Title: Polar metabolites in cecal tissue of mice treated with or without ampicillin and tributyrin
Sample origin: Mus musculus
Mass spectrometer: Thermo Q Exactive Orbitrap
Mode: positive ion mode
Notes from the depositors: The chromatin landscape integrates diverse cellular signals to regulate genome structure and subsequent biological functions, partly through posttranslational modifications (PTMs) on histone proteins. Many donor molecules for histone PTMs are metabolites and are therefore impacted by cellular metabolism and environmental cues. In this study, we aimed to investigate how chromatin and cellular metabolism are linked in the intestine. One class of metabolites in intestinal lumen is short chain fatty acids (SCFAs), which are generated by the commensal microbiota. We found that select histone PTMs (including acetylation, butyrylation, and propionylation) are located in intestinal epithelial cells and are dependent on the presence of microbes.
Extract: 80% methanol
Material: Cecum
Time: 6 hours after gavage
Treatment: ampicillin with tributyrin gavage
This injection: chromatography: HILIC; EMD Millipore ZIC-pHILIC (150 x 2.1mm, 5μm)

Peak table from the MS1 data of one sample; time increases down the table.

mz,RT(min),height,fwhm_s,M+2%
226.045,12.13,1.5e5,17,-
188.128,12.13,1.4e5,91,-
145.100,12.13,1.3e5,14,-
297.144,12.13,1.3e5,15,-
265.131,12.13,1.2e5,14,-
242.019,12.13,1.1e5,17,-
255.107,12.13,9.9e4,19,-
281.107,12.13,9.1e4,10,-
236.073,12.13,8.9e4,25,-
304.100,12.13,8.5e4,23,-
119.049,12.13,8.0e4,12,-
119.083,12.13,7.6e4,21,-
214.099,12.13,7.6e4,37,-
113.071,12.13,7.5e4,93,-
282.118,12.13,7.4e4,23,-
251.124,12.13,6.9e4,21,-
87.063,12.13,6.6e4,31,-
147.044,12.13,6.4e4,15,-
124.059,12.13,5.7e4,27,-
69.033,12.13,5.3e4,14,-
186.076,12.13,5.3e4,21,-
463.133,12.13,2.1e5,25,-
447.159,12.13,1.4e5,21,3
565.156,12.13,1.3e5,17,8
587.137,12.13,6.6e4,15,-
368.127,12.16,5.2e5,19,-
124.039,12.16,4.2e5,33,-
258.108,12.16,3.3e5,14,-
103.086,12.16,3.3e5,14,-
72.982,12.16,2.7e5,8,-
60.045,12.16,1.6e5,77,-
172.119,12.16,1.3e5,10,-
274.187,12.16,1.3e5,14,-
202.107,12.16,1.0e5,17,-
390.109,12.16,9.9e4,19,-
272.134,12.16,9.1e4,23,-
266.076,12.16,8.0e4,12,-
183.078,12.16,6.0e4,10,-
282.050,12.16,5.0e4,12,-
138.068,12.19,3.0e5,10,-
135.101,12.19,1.9e5,104,-
102.102,12.19,1.3e5,10,-
278.613,12.19,6.9e4,12,-
80.049,12.19,6.7e4,99,-
488.178,12.20,1.0e5,15,-
556.219,12.20,6.3e4,17,-
244.094,12.22,5.4e5,17,-
202.228,12.22,4.2e5,15,-
116.107,12.22,2.1e5,10,-
213.123,12.22,1.6e5,12,-
303.166,12.22,1.1e5,12,-
122.063,12.22,8.9e4,12,-
132.113,12.22,7.3e4,10,-
101.617,12.22,7.2e4,12,-
320.074,12.22,6.4e4,37,-
300.165,12.26,5.6e5,12,-
120.102,12.26,5.4e5,84,-
72.982,12.26,1.7e5,8,-
257.153,12.26,1.4e5,15,-
58.065,12.29,4.6e5,14,-
284.197,12.29,4.0e5,14,-
339.264,12.29,8.7e4,16,-
261.145,12.29,7.8e4,23,-
267.039,12.29,6.9e4,27,-
201.123,12.29,5.6e4,12,-
289.249,12.29,5.1e4,12,-
117.066,12.32,5.1e5,23,-
106.086,12.32,3.9e5,33,-
258.097,12.32,3.0e5,19,-
168.066,12.32,2.5e5,14,-
117.102,12.32,1.7e5,31,-
431.202,12.32,1.1e5,10,-
171.149,12.32,8.2e4,70,-
246.108,12.32,6.8e4,29,-
251.061,12.32,6.0e4,23,-
157.170,12.32,5.7e4,27,-
176.128,12.35,1.9e5,16,-
162.082,12.35,8.8e4,8,-
239.150,12.35,5.9e4,19,-
184.072,12.39,1.1e5,16,-
164.092,12.42,4.5e5,16,-
157.061,12.42,2.2e5,16,-
132.066,12.42,1.9e5,16,-
161.092,12.42,1.4e5,29,-
137.046,12.42,8.7e4,72,-
192.062,12.42,8.2e4,37,-
214.083,12.42,7.7e4,14,-
152.036,12.42,5.7e4,21,-
370.180,12.42,5.0e4,14,-
388.190,12.45,6.2e5,19,-
278.123,12.45,2.5e5,29,-
178.099,12.45,1.2e5,16,-
102.055,12.45,1.2e5,75,-
289.139,12.45,1.2e5,16,-
174.112,12.45,1.0e5,72,-
142.086,12.45,7.7e4,72,-
62.982,12.45,5.7e4,37,-
111.092,12.45,5.7e4,39,-
148.076,12.45,5.6e4,14,-
838.165,12.46,1.8e5,17,10
102.128,12.48,4.4e5,96,-
213.064,12.48,3.7e5,14,-
154.050,12.48,2.8e5,12,-
208.118,12.48,2.7e5,23,-
204.098,12.48,2.7e5,14,-
112.076,12.48,1.6e5,16,-
260.124,12.48,1.4e5,14,-
94.929,12.48,7.9e4,41,-
193.974,12.48,7.7e4,27,-
160.901,12.48,7.6e4,33,-
279.134,12.48,7.0e4,50,-
115.069,12.48,5.4e4,72,-
182.092,12.51,6.5e5,16,-
188.103,12.51,5.0e5,16,-
216.098,12.51,4.6e5,14,-
276.196,12.51,3.4e5,21,-
197.090,12.51,3.4e5,14,-
86.096,12.51,3.3e5,33,-
175.071,12.51,2.4e5,16,-
144.927,12.51,1.6e5,33,-
111.055,12.51,1.4e5,102,-
252.109,12.51,1.3e5,95,-
128.953,12.51,1.2e5,33,-
241.155,12.51,1.1e5,31,-
422.106,12.51,9.5e4,25,-
284.134,12.51,8.7e4,16,-
83.085,12.51,7.9e4,27,-
90.977,12.51,7.9e4,37,-
129.102,12.51,7.8e4,16,-
338.342,12.51,7.2e4,27,-
210.076,12.51,5.9e4,21,-
173.092,12.55,5.7e5,18,-
194.102,12.55,4.7e5,16,-
172.072,12.55,2.0e5,14,-
189.123,12.55,1.9e5,18,-
158.045,12.55,1.3e5,12,-
261.048,12.55,1.2e5,18,-
244.191,12.55,1.2e5,76,-
245.075,12.55,8.8e4,18,-
223.092,12.55,7.8e4,16,-
228.087,12.55,6.9e4,10,-
98.060,12.55,6.6e4,47,-
81.017,12.55,5.5e4,97,-
115.050,12.55,5.2e4,29,-
467.251,12.55,4.4e5,14,4
144.982,12.58,6.7e5,72,-
202.107,12.58,8.4e4,19,-
147.092,12.58,7.8e4,97,-
277.199,12.58,6.9e4,21,-
174.076,12.58,6.4e4,14,-
124.059,12.58,5.4e4,35,-
188.092,12.61,6.2e5,14,-
252.144,12.61,1.4e5,18,-
218.043,12.61,9.5e4,23,-
176.092,12.61,8.3e4,35,-
122.071,12.61,5.5e4,37,-
187.133,12.61,5.3e4,43,-
258.118,12.61,5.2e4,12,-
81.045,12.64,1.6e5,16,-
177.087,12.64,6.3e4,12,-
219.098,12.64,6.1e4,14,-
162.076,12.68,2.3e5,33,-
155.010,12.68,1.5e5,16,-
100.039,12.68,1.4e5,29,-
236.149,12.68,1.4e5,33,-
74.071,12.68,1.3e5,10,-
89.079,12.68,1.0e5,35,-
381.079,12.68,8.4e4,18,-
240.142,12.68,7.8e4,31,-
87.055,12.68,5.8e4,31,-
105.067,12.68,5.1e4,27,-
263.074,12.71,6.8e5,18,-
180.087,12.71,3.5e5,31,-
279.048,12.71,3.2e5,19,-
321.058,12.71,2.0e5,16,-
147.076,12.71,1.8e5,29,-
378.133,12.71,1.7e5,12,-
202.069,12.71,1.6e5,21,-
315.159,12.71,9.9e4,23,-
298.097,12.71,9.5e4,35,-
365.106,12.71,8.6e4,14,-
233.107,12.71,7.9e4,16,-
345.188,12.71,7.7e4,16,-
139.087,12.71,6.9e4,39,-
223.081,12.71,6.5e4,18,-
92.071,12.71,6.0e4,27,-
256.166,12.71,5.8e4,25,-
62.060,12.71,5.7e4,33,-
441.156,12.72,5.2e4,16,-
239.139,12.74,6.1e5,35,-
194.085,12.74,6.0e5,73,-
172.133,12.74,3.4e5,102,-
305.084,12.74,2.4e5,16,-
220.118,12.74,1.9e5,12,-
206.102,12.74,1.7e5,14,-
114.055,12.74,1.4e5,31,-
209.069,12.74,1.1e5,14,-
218.114,12.74,9.4e4,18,-
406.132,12.74,8.4e4,21,-
84.056,12.74,7.3e4,43,-
